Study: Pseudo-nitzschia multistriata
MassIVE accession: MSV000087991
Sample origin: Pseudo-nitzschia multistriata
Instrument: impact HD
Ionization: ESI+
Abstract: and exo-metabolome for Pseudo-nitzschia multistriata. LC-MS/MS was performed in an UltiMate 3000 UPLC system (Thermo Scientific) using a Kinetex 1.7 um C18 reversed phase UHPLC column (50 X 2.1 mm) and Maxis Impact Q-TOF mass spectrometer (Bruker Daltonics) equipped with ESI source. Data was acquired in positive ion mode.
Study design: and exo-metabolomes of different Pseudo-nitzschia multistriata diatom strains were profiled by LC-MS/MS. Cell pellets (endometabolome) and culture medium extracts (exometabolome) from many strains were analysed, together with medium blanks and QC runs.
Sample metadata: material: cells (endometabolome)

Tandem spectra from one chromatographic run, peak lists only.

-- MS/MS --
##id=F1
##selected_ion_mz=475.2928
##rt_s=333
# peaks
123.0092,3
139.0424,3
147.0888,3
153.0417,3
251.0287,100
252.0333,11
269.0400,6
307.0954,81
308.1016,18
363.1636,60
364.1651,23
419.2277,3
420.2279,3
472.2735,3
473.3434,6

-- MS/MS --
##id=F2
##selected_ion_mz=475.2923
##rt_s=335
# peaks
123.0071,4
251.0288,100
252.0338,11
269.0452,7
307.0959,72
307.2353,4
308.1027,18
325.1082,5
349.1997,4
363.1621,59
364.1630,10
473.3401,11

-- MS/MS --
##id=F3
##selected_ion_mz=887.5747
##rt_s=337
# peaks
531.2363,11
532.2383,3
548.2395,4
549.2501,8
550.2502,4
559.2316,11
560.2347,4
590.2522,4
591.2605,100
592.2626,42
593.2683,9
608.2643,13
609.2691,58
610.2733,17
611.2760,3
869.5641,7
870.5633,5
887.5767,14

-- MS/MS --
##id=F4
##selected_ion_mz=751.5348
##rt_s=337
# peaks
86.0589,2
95.0539,1
96.9930,1
124.9700,1
135.0865,1
146.9531,8
164.9702,1
184.0494,24
185.0515,1
237.2037,1
239.2169,1
243.0678,1
278.1703,1
311.2487,2
313.2618,1
439.2237,1
495.2899,17
496.2885,5
497.3031,12
498.3076,3
545.4505,3
546.4589,1
567.4360,7
568.4401,4
569.4491,1
691.4335,5
692.4357,2
751.5366,100

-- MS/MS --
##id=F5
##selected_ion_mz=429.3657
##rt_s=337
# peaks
135.0510,8
135.0884,3
137.0653,6
139.0455,4
149.0678,13
150.0726,3
151.0476,3
159.0920,4
163.0854,15
164.0868,3
165.0657,100
166.0695,13
173.0693,3
173.1084,5
175.0867,5
177.0661,20
177.0998,3
189.1060,3
191.0836,19
201.1058,6
204.0903,3
205.1004,14
219.1176,4
233.1365,6
275.1842,4
345.2644,4
427.2252,3
429.3671,11

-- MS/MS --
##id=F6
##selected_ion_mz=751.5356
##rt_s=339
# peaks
88.0740,1
124.9689,1
127.0097,1
145.0205,1
146.9531,7
164.9675,1
184.0501,22
185.0519,1
239.2169,1
243.0642,1
311.2450,2
312.2477,1
313.2531,1
437.1985,1
495.2894,22
496.2929,6
497.3038,13
498.3058,3
545.4541,3
546.4573,1
567.4345,8
568.4423,2
569.4437,1
691.4396,4
692.4443,1
693.4427,1
749.4095,1
751.5366,100

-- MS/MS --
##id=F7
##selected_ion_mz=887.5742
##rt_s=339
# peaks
503.2393,3
515.2430,2
531.2350,13
532.2405,5
533.2466,2
548.2397,3
549.2485,10
550.2482,2
559.2345,10
560.2348,6
591.2587,100
592.2635,36
593.2677,8
594.2623,3
608.2631,13
609.2687,42
610.2758,16
611.2753,3
869.5565,7
870.5655,3
887.5749,15

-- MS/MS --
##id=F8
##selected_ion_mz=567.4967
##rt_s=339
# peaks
81.0320,9
83.0484,6
93.0355,7
95.0498,7
121.0686,6
123.0822,5
135.0854,16
137.1021,5
149.1022,6
151.1141,6
159.0889,6
209.0575,6
237.0978,6
239.2403,5
257.2357,7
267.1013,5
282.2621,10
310.2912,8
311.2458,90
312.2479,29
313.2612,100
314.2643,12
524.4326,5
549.4857,19
565.3611,8

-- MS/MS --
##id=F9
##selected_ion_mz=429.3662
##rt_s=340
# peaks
95.0490,4
107.0504,4
109.0664,4
135.0516,3
137.0667,5
139.0459,5
149.0680,10
150.0713,3
159.0899,5
163.0861,20
165.0653,100
166.0684,13
173.1084,4
175.0871,7
176.0594,3
177.0658,18
177.1009,3
187.0878,4
190.0752,3
191.0840,16
192.0853,3
201.1038,4
203.0858,3
205.1003,18
206.1051,3
219.1180,9
233.1344,5
429.3656,8

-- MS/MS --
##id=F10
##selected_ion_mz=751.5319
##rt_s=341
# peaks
86.0598,8
124.9711,5
146.9542,24
153.1009,2
164.9661,4
184.0503,100
185.0551,4
237.1948,3
311.2462,2
437.1931,3
439.2151,2
476.3198,3
495.2927,11
496.2963,4
497.3037,6
545.4532,15
546.4516,7
567.4403,38
568.4399,16
569.4432,5
691.4271,22
692.4379,10
693.4358,2
749.4134,4
751.5369,56

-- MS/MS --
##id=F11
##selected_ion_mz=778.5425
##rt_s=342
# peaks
98.9489,3
104.0799,2
137.0295,3
146.9524,23
184.0501,100
185.0539,8
311.2412,3
422.2108,2
439.2227,3
571.4709,7
572.4850,5
573.4792,3
593.4540,14
594.4517,7
595.4515,2
717.4509,11
718.4587,7
719.4706,4
776.5235,8

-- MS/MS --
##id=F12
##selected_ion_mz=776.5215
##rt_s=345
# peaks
86.0591,6
124.9643,3
146.9544,26
162.9495,3
184.0494,100
185.0538,7
407.2404,3
463.2108,3
487.2047,3
522.3101,3
571.4706,10
572.4799,8
591.4343,5
593.4560,23
594.4568,7
617.4564,3
716.4348,3
717.4490,23
718.4612,12
776.5182,14

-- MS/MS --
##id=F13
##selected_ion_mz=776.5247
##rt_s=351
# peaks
86.0583,7
117.1221,4
131.0527,4
146.9537,54
177.0634,4
184.0498,100
431.1824,5
463.2210,7
495.2646,5
571.4268,5
571.4718,24
572.4687,5
591.4483,4
593.4542,30
594.4594,18
717.4454,30
718.4570,12
773.3697,4
776.5240,21

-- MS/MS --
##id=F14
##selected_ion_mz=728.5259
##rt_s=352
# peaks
184.0496,100
185.0509,4
255.1058,2
685.4387,22
686.4378,10
687.4305,2
728.5295,3

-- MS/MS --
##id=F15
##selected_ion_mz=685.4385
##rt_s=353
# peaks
123.0107,4
179.0799,3
209.0601,3
237.1007,5
281.1230,3
295.1332,4
329.1447,4
367.1700,4
385.1785,4
514.2604,3
548.4727,4
589.4139,5
683.4247,4
685.4388,100

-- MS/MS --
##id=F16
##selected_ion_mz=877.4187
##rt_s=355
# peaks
184.0452,2
270.9734,2
329.0139,2
330.0202,2
381.2366,2
575.1884,20
576.1930,10
599.2553,3
629.2363,16
630.2331,5
631.2357,3
877.4194,100

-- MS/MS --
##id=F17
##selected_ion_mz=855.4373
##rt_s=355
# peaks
184.0514,7
197.0560,3
305.2008,2
327.1794,4
345.1952,10
346.2097,2
381.2323,4
399.2464,9
400.2370,5
401.2547,3
571.2213,4
607.2554,3
625.2759,6
629.4186,100
630.4202,54
631.4233,5
672.4316,2
853.4753,7
855.4407,10

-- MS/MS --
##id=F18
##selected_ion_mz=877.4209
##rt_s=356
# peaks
182.9490,2
217.0843,2
270.9727,3
329.0139,5
347.1838,4
459.2356,2
575.1901,19
629.2396,12
630.2297,3
875.4102,3
877.4183,100

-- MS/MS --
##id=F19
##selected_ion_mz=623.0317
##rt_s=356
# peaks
248.9642,6
274.9215,5
285.9357,4
289.9309,8
290.9105,5
333.9346,7
336.9393,5
351.9483,6
352.9317,10
393.9619,25
394.9629,4
395.9567,4
411.9717,5
413.9705,8
414.9633,4
415.9683,9
455.9815,22
456.9892,6
475.9867,20
477.9818,37
478.9729,10
479.9857,4
540.0018,100
541.0029,8
558.0135,24
559.0115,4
621.4117,5
623.0314,96

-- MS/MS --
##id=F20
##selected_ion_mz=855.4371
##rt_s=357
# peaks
184.0491,2
327.1818,3
345.1935,9
381.2323,3
399.2442,21
401.2543,2
571.2189,2
625.2665,5
629.4176,100
630.4205,34
631.4252,11
671.4286,2
853.4602,2
855.4365,12

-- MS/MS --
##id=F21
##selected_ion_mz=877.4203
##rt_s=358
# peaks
184.0584,3
217.0830,3
293.1368,4
329.0121,2
347.1794,4
575.1891,18
576.1998,4
577.1811,3
629.2330,14
630.2440,6
631.2356,3
877.4193,100

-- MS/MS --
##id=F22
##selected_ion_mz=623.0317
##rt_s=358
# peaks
125.9611,3
243.9208,4
269.9261,4
270.9650,3
287.9314,8
289.9229,6
290.9143,6
307.9381,4
331.9408,7
352.9345,6
373.9555,5
393.9641,13
395.9620,8
413.9676,14
415.9602,8
416.9463,4
455.9812,15
456.9863,4
457.9747,6
475.9871,29
477.9815,32
478.9889,4
495.9970,4
540.0024,97
541.0012,8
558.0176,30
559.0086,4
623.0345,100

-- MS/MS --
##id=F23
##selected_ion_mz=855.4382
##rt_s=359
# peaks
184.0447,3
248.9871,3
305.1980,6
325.2018,3
345.1918,9
346.1898,2
399.2421,12
400.2463,5
571.2089,4
625.2722,2
629.4183,100
630.4200,38
631.4211,10
853.4688,2
855.4418,8

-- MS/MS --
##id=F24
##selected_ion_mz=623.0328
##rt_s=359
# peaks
247.9202,5
287.9338,6
288.9136,4
289.9296,7
289.9896,5
291.9253,6
311.9311,4
329.9443,5
331.9431,7
351.9470,6
353.9467,4
391.9687,7
393.9615,18
411.9773,5
413.9720,16
414.9757,6
415.9617,13
416.9601,4
455.9830,24
457.9692,4
475.9906,24
476.9907,4
477.9881,46
540.0034,100
541.0035,11
558.0125,41
621.4224,4
623.0319,89

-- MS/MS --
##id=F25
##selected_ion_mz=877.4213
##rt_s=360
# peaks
217.0810,3
270.9654,4
329.0172,3
575.1810,18
576.2009,4
629.2394,11
630.2399,6
877.4188,100

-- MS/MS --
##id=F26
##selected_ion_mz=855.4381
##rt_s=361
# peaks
184.0499,8
305.2066,3
325.2032,7
326.2041,3
327.1752,3
345.1923,8
399.2416,24
400.2527,3
571.2198,3
625.2724,3
629.4182,100
630.4229,53
631.4224,10
671.4335,3
853.4199,4
853.5692,2
855.4416,9

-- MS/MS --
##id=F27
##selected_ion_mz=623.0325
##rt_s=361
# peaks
166.0714,4
246.8992,4
247.9120,5
268.9746,4
269.9176,8
289.9273,5
289.9900,6
290.9104,6
329.9448,9
331.9421,21
351.9479,10
352.9320,5
353.9451,7
371.9565,6
391.9673,7
393.9622,14
395.9534,6
411.9690,4
413.9655,15
415.9641,9
455.9799,20
475.9892,24
477.9817,43
540.0027,100
541.0017,10
558.0162,31
621.4169,6
623.0349,78

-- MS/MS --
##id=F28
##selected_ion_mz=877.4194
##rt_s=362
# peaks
121.0345,3
184.0566,4
193.0600,5
217.0840,6
270.9703,9
329.0210,6
355.0607,4
401.1680,4
575.1901,26
576.1899,10
629.2348,15
630.2367,7
877.4201,100

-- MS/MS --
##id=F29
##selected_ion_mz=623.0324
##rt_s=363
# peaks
125.9582,4
167.9756,3
245.9199,5
246.9016,4
269.9225,3
287.9326,8
289.9313,6
290.9169,6
292.9039,3
331.9438,15
351.9513,4
373.9616,7
374.9572,4
393.9617,19
395.9565,6
413.9675,7
415.9619,6
416.9485,4
455.9804,17
475.9905,18
477.9874,32
478.9826,7
540.0042,100
541.0089,13
558.0129,27
559.0191,6
621.4240,4
623.0320,81

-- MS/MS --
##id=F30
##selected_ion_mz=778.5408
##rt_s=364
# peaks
86.0610,4
118.0887,3
146.9533,16
151.0694,3
184.0494,100
185.0506,7
225.1011,3
251.0776,4
551.3314,4
571.4715,8
572.4745,6
593.4572,15
594.4549,13
717.4526,8
718.4372,6
719.4485,3
776.5259,8
778.5472,4

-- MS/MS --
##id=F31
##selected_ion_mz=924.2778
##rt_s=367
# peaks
167.0327,4
223.0434,20
225.0217,13
284.9908,10
285.9967,7
297.0656,6
299.0468,40
300.0463,8
301.0424,8
341.0080,5
355.0592,100
356.0614,20
357.0567,8
359.0168,36
360.0193,14
371.0908,31
372.0925,15
373.0806,7
374.0808,7
415.0308,9
417.0290,4
429.0857,15
430.0857,6
431.0845,5
445.1113,6
448.0941,4
645.2208,5
646.2260,8

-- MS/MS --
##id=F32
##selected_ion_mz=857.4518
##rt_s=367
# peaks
184.0475,7
307.2172,7
345.1941,4
347.2139,11
387.1840,4
399.2405,25
400.2480,9
495.2292,4
629.4183,38
630.4242,20
631.4321,100
632.4373,32
633.4352,5
634.4438,4
853.4468,4
855.4410,4
857.4482,11

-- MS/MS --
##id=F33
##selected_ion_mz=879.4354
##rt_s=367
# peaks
217.0847,6
270.9744,4
347.1918,5
451.2349,4
575.1895,13
577.2024,12
578.2109,5
629.2372,7
630.2446,7
631.2495,4
876.5684,4
877.4160,38
879.4327,100

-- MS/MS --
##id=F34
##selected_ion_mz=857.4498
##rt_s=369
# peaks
184.0499,8
248.9824,4
307.2141,4
325.2009,5
339.1665,2
347.2017,4
381.2337,3
399.2426,22
400.2454,6
527.2985,2
555.2158,2
625.2691,5
626.2726,6
629.4203,22
630.4175,7
631.4313,100
632.4357,40
633.4423,6
674.4546,2
854.4692,4
855.4334,4
857.4605,11

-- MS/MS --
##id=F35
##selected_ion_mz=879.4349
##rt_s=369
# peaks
217.0804,3
295.1442,4
329.0063,3
347.1855,4
575.1867,7
577.2010,21
578.2079,5
629.2280,12
630.2403,4
877.4143,25
879.4373,100

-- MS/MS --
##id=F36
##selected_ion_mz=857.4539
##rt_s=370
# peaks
184.0505,8
207.0429,3
221.0958,3
230.9743,3
248.9869,4
253.0919,3
325.2007,8
329.1953,4
341.0393,6
345.1929,3
347.2090,5
399.2417,15
400.2430,4
475.2530,3
537.3313,3
573.2308,6
577.2603,3
608.2535,3
625.2692,5
629.4183,25
630.4199,10
631.3184,3
631.4335,100
632.4332,54
633.4410,17
854.4556,4
855.4349,4
857.4506,5

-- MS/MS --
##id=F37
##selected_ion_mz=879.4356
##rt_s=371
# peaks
217.0875,4
347.1892,5
575.1917,5
577.2002,15
578.2103,7
629.2396,13
630.2436,8
657.4522,10
877.4210,19
879.4368,100

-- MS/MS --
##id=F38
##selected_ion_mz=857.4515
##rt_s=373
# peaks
115.0027,4
184.0442,6
248.9822,3
249.0907,3
255.0998,4
307.2161,4
347.2069,7
381.2351,4
399.2429,17
400.2430,5
573.2267,5
625.2604,7
629.4183,21
630.4186,8
631.4355,100
632.4425,28
633.4398,5
854.4099,4
854.4688,4
855.4363,3
857.4543,13

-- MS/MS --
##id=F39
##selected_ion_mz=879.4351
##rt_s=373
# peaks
217.0871,5
324.1295,4
399.2439,7
575.1926,4
577.1993,13
578.2062,5
593.2742,6
597.2380,5
629.2328,10
630.2488,8
657.4451,22
658.4559,6
877.4155,15
879.4369,100

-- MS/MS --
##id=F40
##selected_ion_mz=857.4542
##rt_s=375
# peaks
184.0496,15
209.0570,5
230.9698,4
249.1236,4
267.1980,4
347.2108,10
399.2397,15
400.2474,8
447.2679,4
607.2429,4
625.2676,6
629.4205,11
630.4208,9
631.4323,100
632.4363,35
633.4393,11
854.5905,4
855.3951,4
857.4533,13

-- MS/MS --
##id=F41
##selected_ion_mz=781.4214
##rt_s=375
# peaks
118.0901,6
122.0636,12
124.9694,4
146.9561,4
151.0488,3
184.0493,90
230.9746,6
285.2301,4
309.1519,6
325.2231,13
326.2217,4
327.1793,6
345.1946,6
551.2661,5
551.3224,6
555.4016,100
556.3996,28
557.4008,7
572.2189,4
595.4590,4
607.3972,4
779.5487,5
781.4288,10

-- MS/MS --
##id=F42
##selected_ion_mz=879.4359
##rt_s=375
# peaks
217.0865,4
270.9666,4
528.2935,4
575.1856,6
577.2019,14
578.2227,5
625.2650,6
629.2372,8
657.4528,26
658.4528,11
877.4302,14
879.4355,100

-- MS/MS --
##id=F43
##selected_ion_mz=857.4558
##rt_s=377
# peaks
181.0612,5
305.1974,4
307.2211,5
325.1935,4
341.0414,5
347.2062,7
399.2451,7
400.2386,4
629.4135,11
630.4190,5
631.4353,100
632.4313,34
633.4474,9
741.4853,4
853.4846,5
854.4854,5
855.4396,7
857.4432,10

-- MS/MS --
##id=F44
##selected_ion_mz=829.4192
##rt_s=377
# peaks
166.0731,11
184.0487,45
270.9732,5
299.1770,4
481.2486,4
575.1965,9
576.1802,6
579.2188,6
581.2421,9
596.4745,8
605.4109,9
643.4699,20
644.4701,7
768.4572,5
826.4706,5
826.5345,7
827.4001,6
829.4255,100

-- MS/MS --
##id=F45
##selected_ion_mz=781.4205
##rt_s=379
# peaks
122.0670,15
124.0545,8
184.0498,100
185.0477,5
221.0964,4
230.9729,4
325.2203,9
345.1870,5
346.1904,5
379.1669,4
465.2893,3
555.3989,84
556.4005,27
557.4037,4
558.3908,4
778.5370,3
779.5583,14
779.6179,4
781.4194,15

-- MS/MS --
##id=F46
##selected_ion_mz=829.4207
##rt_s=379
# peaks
86.0585,6
146.9535,7
166.0719,10
184.0488,37
343.1740,7
489.2234,6
575.1892,13
576.2009,6
581.2355,9
607.4298,10
643.4660,6
644.4737,5
767.4709,7
826.5551,6
829.4166,100

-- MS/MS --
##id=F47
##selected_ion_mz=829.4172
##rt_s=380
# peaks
146.9556,4
165.0900,4
166.0708,15
167.0816,5
181.0588,4
184.0482,24
191.0833,5
329.0237,4
339.1351,4
491.2640,4
575.1967,10
576.1970,8
577.2045,4
581.2326,10
582.2408,10
605.4201,5
621.4971,5
643.4734,8
644.4824,8
769.4664,5
826.5553,5
829.4190,100

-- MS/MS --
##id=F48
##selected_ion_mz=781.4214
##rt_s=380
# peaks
116.1129,6
122.0657,13
123.0081,4
124.9706,5
184.0502,100
185.0493,5
221.0923,5
230.9704,5
248.9913,5
271.1459,8
293.1207,5
311.2475,5
325.2246,9
341.0421,5
345.1898,11
385.1726,6
495.2580,5
547.4650,4
551.3248,7
555.4002,80
556.4045,37
557.3998,7
595.4679,7
597.4136,5
607.3940,4
778.5423,6
779.5508,14
781.4193,12

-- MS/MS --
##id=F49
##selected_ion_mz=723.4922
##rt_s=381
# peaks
121.0712,5
124.9683,5
155.1124,7
184.0499,46
267.1006,7
311.2471,5
351.1695,5
383.1311,8
439.2002,12
495.2609,100
496.2672,35
497.2662,7
548.4704,8
549.4812,9
550.4877,5
551.3252,98
552.3305,31
553.3350,9
607.3883,72
608.3966,40
609.3857,5
610.3972,9
663.4562,35
664.4553,17
665.4565,11
685.4415,46
686.4418,22
721.3878,7

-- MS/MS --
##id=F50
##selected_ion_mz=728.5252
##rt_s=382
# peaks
184.0493,100
185.0525,6
186.0562,3
685.4363,28
686.4416,10
687.4443,5
728.5249,4

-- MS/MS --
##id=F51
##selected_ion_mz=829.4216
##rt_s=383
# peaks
111.0477,3
146.9570,6
165.0892,4
166.0721,8
184.0463,12
253.1183,4
509.3086,4
575.1860,8
581.2385,12
607.4339,6
621.4885,7
643.4771,7
644.4833,6
767.4503,4
826.5484,4
829.4214,100
